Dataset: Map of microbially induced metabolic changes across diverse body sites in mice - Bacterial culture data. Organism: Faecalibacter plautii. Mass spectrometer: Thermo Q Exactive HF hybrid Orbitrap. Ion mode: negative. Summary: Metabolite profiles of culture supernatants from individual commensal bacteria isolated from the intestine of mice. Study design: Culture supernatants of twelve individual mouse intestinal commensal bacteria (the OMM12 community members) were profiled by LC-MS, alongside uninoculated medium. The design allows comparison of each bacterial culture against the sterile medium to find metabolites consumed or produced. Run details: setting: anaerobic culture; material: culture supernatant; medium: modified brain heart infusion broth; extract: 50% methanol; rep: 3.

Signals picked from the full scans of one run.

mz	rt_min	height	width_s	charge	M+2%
290.016	6.77	2.6e4	5	-	-
185.844	6.77	2.3e4	5	-	-
392.748	6.77	2.2e4	13	-	-
412.716	6.77	2.1e4	9	-	-
358.003	6.77	1.8e4	5	-	-
419.155	6.77	1.6e4	3	-	-
302.149	6.77	1.4e4	4	-	-
135.970	6.77	1.2e4	4	-	-
298.796	6.77	1.1e4	5	-	-
165.018	6.77	1.0e4	5	-	-
279.108	6.78	9.5e4	4	-	-
336.787	6.78	7.9e4	13	-	-
92.944	6.78	7.9e4	6	-	-
300.119	6.78	5.7e4	4	-	-
334.790	6.78	5.6e4	13	-	-
338.784	6.78	5.6e4	13	-	-
94.942	6.78	5.1e4	6	-	-
84.009	6.78	3.6e4	12	-	-
354.758	6.78	3.0e4	12	-	-
336.095	6.78	2.7e4	3	-	-
410.719	6.78	2.6e4	12	-	-
259.082	6.78	2.0e4	6	-	-
341.145	6.78	1.8e4	4	-	-
340.781	6.78	1.8e4	11	-	-
377.122	6.78	1.4e4	2	-	-
633.323	6.79	2.2e4	9	-	-
104.961	6.80	1.7e4	17	-	-
450.706	6.80	1.2e4	7	-	-
92.944	6.81	6.3e4	4	-	-
237.100	6.81	3.0e4	6	-	-
454.701	6.81	2.3e4	11	-	-
174.864	6.81	1.7e4	10	-	-
290.927	6.81	1.6e4	3	-	-
422.745	6.81	1.3e4	11	-	-
398.739	6.81	1.3e4	13	-	-
510.662	6.81	1.0e4	4	-	-
315.035	6.82	9.0e4	5	1	38
128.877	6.82	8.4e4	9	-	-
296.799	6.82	4.5e4	14	-	-
337.017	6.82	4.2e4	6	-	-
394.745	6.82	3.4e4	12	-	-
396.742	6.82	3.0e4	9	-	-
362.789	6.82	2.7e4	9	-	-
282.822	6.82	2.4e4	9	-	-
366.178	6.82	1.9e4	4	-	-
417.216	6.82	1.9e4	6	-	-
462.732	6.82	1.9e4	7	-	-
402.777	6.82	1.7e4	8	-	-
453.193	6.82	1.6e4	3	-	-
372.993	6.82	1.5e4	5	-	-
292.925	6.82	1.5e4	3	-	-
408.722	6.82	1.4e4	12	-	-
446.020	6.82	1.3e4	11	-	-
454.931	6.82	1.2e4	3	-	-
456.698	6.82	1.1e4	11	-	-
478.706	6.82	1.1e4	7	-	-
304.831	6.83	7.0e4	9	-	-
346.815	6.83	6.4e4	8	-	-
302.834	6.83	6.1e4	10	-	-
344.818	6.83	4.5e4	9	-	-
246.872	6.83	4.0e4	11	-	-
330.202	6.83	3.4e4	6	-	-
279.058	6.83	3.3e4	6	-	-
235.108	6.83	3.2e4	6	-	-
404.774	6.83	2.9e4	8	-	-
360.792	6.83	2.6e4	8	-	-
412.806	6.83	2.3e4	8	-	-
430.776	6.83	2.1e4	10	-	-
394.975	6.83	1.9e4	5	-	-
406.771	6.83	1.9e4	8	-	-
420.748	6.83	1.8e4	11	-	-
347.046	6.83	1.8e4	9	-	-
164.909	6.83	1.6e4	16	-	-
488.735	6.83	1.6e4	5	-	-
339.014	6.83	1.4e4	4	-	-
464.729	6.83	1.4e4	7	-	-
168.875	6.83	1.4e4	11	-	-
374.990	6.83	1.2e4	4	-	-
564.257	6.83	1.1e4	6	-	-
257.956	6.84	1.1e5	3	-	-
372.818	6.84	3.1e4	9	-	-
232.896	6.84	2.9e4	10	-	-
190.042	6.84	2.7e4	4	-	-
482.790	6.84	1.7e4	6	-	-
428.779	6.84	1.4e4	6	-	-
364.786	6.84	1.4e4	9	-	-
208.934	6.84	1.4e4	4	-	-
318.808	6.84	1.3e4	6	-	-
216.035	6.84	1.1e4	5	-	-
265.987	6.85	1.0e5	7	1	27
188.045	6.85	9.5e4	4	-	-
290.854	6.85	6.0e4	9	-	-
348.813	6.85	3.1e4	9	-	-
414.803	6.85	2.9e4	7	-	-
325.064	6.85	2.8e4	8	-	-
351.076	6.85	2.7e4	3	-	-
306.828	6.85	2.2e4	9	-	-
472.761	6.85	1.7e4	6	-	-
217.047	6.85	1.6e4	4	-	-
416.800	6.85	1.4e4	6	-	-
496.767	6.85	1.2e4	6	-	-
374.815	6.85	1.1e4	6	-	-
148.952	6.85	1.1e4	22	-	-
529.284	6.86	1.0e5	4	1	-
364.197	6.86	8.1e4	3	-	-
354.847	6.86	6.2e4	9	-	-
314.860	6.86	6.0e4	9	-	-
234.107	6.86	5.2e4	4	-	-
310.149	6.86	3.4e4	3	-	-
179.055	6.86	2.9e4	8	-	-
181.071	6.86	2.9e4	4	-	-
370.821	6.86	2.8e4	9	-	-
242.100	6.86	2.7e4	3	-	-
102.937	6.86	2.7e4	6	-	-
390.059	6.86	2.1e4	11	-	-
318.119	6.86	2.1e4	3	-	-
324.019	6.86	1.6e4	10	-	-
148.979	6.86	1.5e4	10	-	-
280.112	6.86	1.5e4	8	-	-
323.135	6.86	1.3e4	3	-	-
74.962	6.86	1.3e4	14	-	-
426.828	6.86	1.2e4	6	-	-
312.863	6.87	8.6e4	8	-	-
356.844	6.87	6.2e4	8	-	-
111.020	6.87	6.1e4	4	-	-
422.834	6.87	4.3e4	6	-	-
300.883	6.87	2.8e4	8	-	-
293.149	6.87	2.6e4	9	-	-
440.805	6.87	2.4e4	7	-	-
358.841	6.87	2.1e4	9	-	-
351.150	6.87	1.6e4	3	-	-
480.793	6.87	1.5e4	5	-	-
498.764	6.87	1.3e4	7	-	-
558.808	6.87	1.1e4	3	-	-
104.933	6.87	1.1e4	14	-	-
366.873	6.88	7.4e4	7	-	-
155.009	6.88	6.5e4	4	-	-
459.226	6.88	5.9e4	10	1	-
432.863	6.88	5.7e4	5	-	-
157.870	6.88	5.0e4	5	-	-
146.982	6.88	4.8e4	8	-	-
586.239	6.88	4.1e4	7	1	32
424.832	6.88	3.2e4	7	-	-
247.111	6.88	3.0e4	7	-	-
336.166	6.88	2.9e4	3	-	-
438.808	6.88	2.4e4	8	-	-
450.834	6.88	2.3e4	6	-	-
490.821	6.88	2.1e4	5	-	-
392.006	6.88	1.5e4	9	-	-
506.795	6.88	1.4e4	7	-	-
328.837	6.88	1.3e4	6	-	-
270.878	6.88	1.3e4	13	-	-
302.161	6.88	1.3e4	4	-	-
464.811	6.88	1.1e4	5	-	-
316.857	6.88	1.1e4	7	-	-
112.963	6.89	8.2e4	3	-	-
113.007	6.89	6.9e4	3	-	-
227.139	6.89	6.1e4	19	1	-
388.062	6.89	5.4e4	11	-	-
380.850	6.89	4.4e4	7	-	-
434.860	6.89	3.9e4	5	-	-
256.901	6.89	3.5e4	10	-	-
448.837	6.89	3.3e4	6	-	-
382.847	6.89	3.3e4	7	-	-
456.049	6.89	2.0e4	10	-	-
492.819	6.89	2.0e4	5	-	-
518.821	6.89	1.7e4	5	-	-
514.268	6.89	1.4e4	5	-	-
368.870	6.89	1.4e4	6	-	-
368.032	6.89	1.3e4	11	-	-
584.811	6.89	1.3e4	5	-	-
508.792	6.89	1.2e4	5	-	-
442.892	6.91	1.1e5	8	-	-
390.879	6.91	8.9e4	7	-	-
458.866	6.91	6.3e4	9	-	-
286.176	6.91	4.9e4	9	1	-
316.873	6.91	4.2e4	7	-	-
324.888	6.91	4.1e4	8	-	-
444.889	6.91	3.7e4	7	-	-
229.155	6.91	3.2e4	8	-	-
248.886	6.91	2.9e4	10	-	-
500.850	6.91	2.8e4	6	-	-
578.866	6.91	2.7e4	7	-	-
384.860	6.91	2.4e4	10	-	-
516.824	6.91	2.2e4	6	-	-
502.847	6.91	2.1e4	5	-	-
338.865	6.91	1.8e4	8	-	-
568.837	6.91	1.7e4	4	-	-
459.994	6.91	1.7e4	8	-	-
654.226	6.91	1.4e4	7	-	-
318.870	6.91	1.3e4	9	-	-
406.852	6.91	1.3e4	10	-	-
298.061	6.91	1.1e4	5	-	-
586.808	6.91	1.1e4	5	-	-
340.862	6.91	1.0e4	7	-	-
510.879	6.92	4.9e4	8	-	-
526.853	6.92	4.1e4	8	-	-
392.876	6.92	3.1e4	8	-	-
180.066	6.92	3.1e4	6	-	-
112.977	6.92	2.1e4	4	-	-
354.163	6.92	1.4e4	9	-	-
112.993	6.92	1.4e4	13	-	-
474.839	6.92	1.4e4	7	-	-
542.827	6.92	1.2e4	8	-	-
386.857	6.92	1.1e4	9	-	-
300.971	6.92	1.1e4	9	-	-
478.031	6.92	1.1e4	7	-	-
112.976	6.93	1.6e4	9	-	-
277.019	6.93	1.4e4	8	-	-
596.268	6.94	9.9e4	8	1	-
402.035	6.94	7.3e4	5	1	-
361.105	6.94	4.3e4	9	-	-
664.255	6.94	3.3e4	7	1	-
479.978	6.94	2.6e4	6	-	-
159.869	6.94	2.6e4	6	-	-
214.048	6.94	2.0e4	6	-	-
512.876	6.94	1.9e4	9	-	-
112.975	6.94	1.8e4	9	-	-
350.022	6.94	1.7e4	6	-	-
429.092	6.94	1.6e4	5	-	-
360.972	6.94	1.5e4	13	-	-
553.983	6.94	1.4e4	6	-	-
528.850	6.94	1.3e4	7	-	-
274.021	6.94	1.2e4	7	-	-
527.981	6.94	1.2e4	6	-	-
610.814	6.94	1.1e4	6	-	-
334.048	6.95	8.7e4	6	-	-
130.957	6.95	5.2e4	36	-	-
344.003	6.95	4.8e4	7	-	-
470.022	6.95	4.0e4	7	1	-
411.991	6.95	3.3e4	7	-	-
328.113	6.95	2.8e4	5	-	-
538.009	6.95	2.7e4	6	-	-
594.840	6.95	2.4e4	7	-	-
460.863	6.95	2.3e4	7	-	-
605.997	6.95	1.9e4	5	-	-
485.996	6.95	1.6e4	5	-	-
418.009	6.95	1.6e4	7	-	-
216.134	6.95	1.6e4	8	-	-
401.911	6.95	1.5e4	11	-	-
620.843	6.95	1.5e4	11	-	-
732.242	6.95	1.4e4	5	-	-
303.971	6.95	1.4e4	11	-	-
386.938	6.95	1.3e4	12	-	-
469.898	6.95	1.2e4	12	-	-
295.126	6.95	1.1e4	13	-	-
646.853	6.95	1.1e4	5	-	-
662.827	6.95	1.0e4	9	-	-
84.990	6.96	7.3e4	10	-	-
102.948	6.96	6.8e4	7	-	-
224.998	6.96	1.9e4	24	-	-
129.962	6.96	1.5e4	30	-	-
556.046	6.96	1.1e4	20	-	-
621.971	6.96	1.1e4	5	-	-
196.946	6.97	8.6e4	24	-	-
416.881	6.97	3.8e4	13	-	-
484.868	6.97	3.2e4	14	-	-
656.882	6.97	1.9e4	11	-	-
254.161	6.97	1.7e4	5	-	-
547.965	6.97	1.3e4	8	-	-
394.889	6.98	1.1e5	20	-	-
536.882	6.98	8.0e4	11	1	-
466.077	6.98	7.3e4	28	-	-
588.895	6.98	5.6e4	11	1	-
348.894	6.98	4.7e4	16	-	-
604.869	6.98	3.9e4	11	1	-
488.059	6.98	2.9e4	23	-	-
280.907	6.98	2.8e4	20	-	-
266.931	6.98	2.7e4	14	-	-
534.065	6.98	2.4e4	25	-	-
552.856	6.98	2.2e4	12	-	-
292.985	6.98	2.1e4	16	-	-
344.217	6.98	2.0e4	15	-	-
672.856	6.98	2.0e4	10	-	-
181.965	6.98	1.5e4	5	-	-
470.892	6.98	1.3e4	7	-	-
159.869	6.99	3.7e4	6	-	-
462.876	6.99	3.6e4	19	-	-
259.981	6.99	3.5e4	5	-	-
327.968	6.99	3.0e4	5	-	-
410.863	6.99	2.4e4	23	-	-
337.098	6.99	2.2e4	16	-	-
395.955	6.99	1.8e4	4	-	-
402.905	6.99	1.8e4	9	-	-
530.863	6.99	1.6e4	13	-	-
151.996	6.99	1.6e4	22	-	-
194.891	6.99	1.2e4	36	-	-
367.905	6.99	1.2e4	26	-	-
346.062	6.99	1.1e4	7	-	-
269.111	7.00	7.5e4	16	1	-
287.970	7.00	1.1e4	19	-	-
298.941	7.00	1.1e4	12	-	-
112.977	7.02	2.4e4	7	-	-
150.055	7.02	1.6e4	23	-	-
345.001	7.02	1.4e4	4	-	-
334.176	7.02	1.2e4	5	-	-
434.100	7.02	1.2e4	3	-	-
423.017	7.03	9.4e4	5	1	-
543.017	7.03	7.8e4	5	1	-
329.027	7.03	6.1e4	5	-	-
491.004	7.03	5.8e4	5	1	-
261.040	7.03	5.8e4	5	1	36
293.051	7.03	5.1e4	4	-	-
429.152	7.03	4.3e4	3	1	-
349.011	7.03	4.2e4	5	-	-
558.991	7.03	3.8e4	5	1	-
278.074	7.03	3.4e4	7	-	-
497.140	7.03	3.3e4	3	-	-
611.004	7.03	3.2e4	5	-	-
488.187	7.03	3.0e4	4	-	-
225.063	7.03	2.8e4	5	-	-
397.014	7.03	2.8e4	4	-	-
169.069	7.03	2.3e4	22	-	-
678.991	7.03	2.2e4	4	-	-
465.001	7.03	2.1e4	4	-	-
626.978	7.03	2.0e4	4	-	-
565.127	7.03	1.9e4	3	-	-
331.024	7.03	1.8e4	5	-	-
112.975	7.03	1.7e4	7	-	-
633.114	7.03	1.5e4	3	-	-
484.985	7.03	1.5e4	5	-	-
309.024	7.03	1.5e4	4	-	-
556.174	7.03	1.3e4	5	-	-
256.919	7.03	1.2e4	26	-	-
116.050	7.03	1.1e4	5	-	-
552.973	7.03	1.1e4	5	-	-
277.014	7.03	1.1e4	4	-	-
301.187	7.03	1.1e4	4	-	-
438.991	7.03	1.1e4	5	-	-
532.988	7.03	1.0e4	4	-	-
83.025	7.03	1.0e4	82	-	-
416.998	7.04	2.8e4	4	-	-
342.875	7.04	2.1e4	28	-	-
113.989	7.04	1.6e4	24	-	-
311.106	7.04	1.5e4	6	-	-
206.048	7.04	1.3e4	9	-	-
694.966	7.04	1.1e4	5	-	-
112.963	7.05	4.6e4	4	-	-
376.186	7.05	2.3e4	7	-	-
129.975	7.06	1.7e4	29	-	-
112.963	7.07	9.9e4	5	-	-
159.869	7.07	4.6e4	4	-	-
112.995	7.07	1.8e4	8	-	-
328.902	7.07	1.3e4	23	-	-
420.072	7.08	3.5e4	26	-	-
249.807	7.08	2.7e4	7	-	-
569.255	7.08	1.8e4	9	-	-
405.085	7.08	1.1e4	14	-	-
602.052	7.08	1.1e4	19	-	-
546.837	7.08	1.0e4	10	-	-
301.119	7.09	1.1e4	7	-	-
356.138	7.10	2.4e4	5	-	-
555.966	7.10	2.2e4	6	-	-
372.212	7.10	2.1e4	5	-	-
112.975	7.10	1.7e4	5	-	-
571.940	7.10	1.6e4	5	-	-
239.076	7.10	1.2e4	8	-	-
639.927	7.10	1.2e4	5	-	-
263.139	7.10	1.1e4	3	-	-
367.978	7.12	5.0e4	5	1	-
487.979	7.12	4.8e4	6	-	-
435.965	7.12	3.1e4	6	-	-
429.947	7.12	2.1e4	5	-	-
217.029	7.12	1.4e4	5	-	-
623.953	7.12	1.2e4	5	-	-
273.988	7.12	1.2e4	5	-	-
207.998	7.12	1.0e4	5	-	-
354.129	7.12	1.0e4	8	-	-
319.075	7.13	1.1e5	5	1	9
419.992	7.13	9.5e4	6	1	-
232.004	7.13	9.4e4	5	1	5
293.973	7.13	8.3e4	6	1	8
401.196	7.13	7.5e4	4	1	-
299.113	7.13	7.1e4	3	1	-
206.001	7.13	3.6e4	5	-	-
397.018	7.13	2.8e4	5	-	-
503.953	7.13	2.5e4	5	-	-
387.062	7.13	2.4e4	5	-	-
345.119	7.13	2.0e4	3	-	-
112.993	7.13	1.7e4	16	-	-
288.122	7.13	1.7e4	5	-	-
455.049	7.13	1.6e4	5	-	-
551.317	7.13	1.6e4	20	-	-
100.040	7.13	1.4e4	5	-	-
341.975	7.13	1.4e4	5	-	-
149.042	7.13	1.4e4	4	-	-
409.309	7.13	1.1e4	22	-	-
361.960	7.14	3.3e4	7	-	-
299.991	7.14	3.2e4	6	-	-
260.056	7.14	2.0e4	8	-	-
497.934	7.14	1.4e4	6	-	-
113.007	7.15	9.1e4	4	-	-
84.990	7.15	8.0e4	3	-	-
482.051	7.15	2.0e4	29	-	-
248.079	7.15	1.6e4	5	-	-
399.090	7.15	1.5e4	28	1	-
260.915	7.16	1.5e4	31	-	-
188.035	7.16	1.1e4	8	-	-
192.932	7.16	1.1e4	39	-	-
112.977	7.17	1.5e4	11	-	-
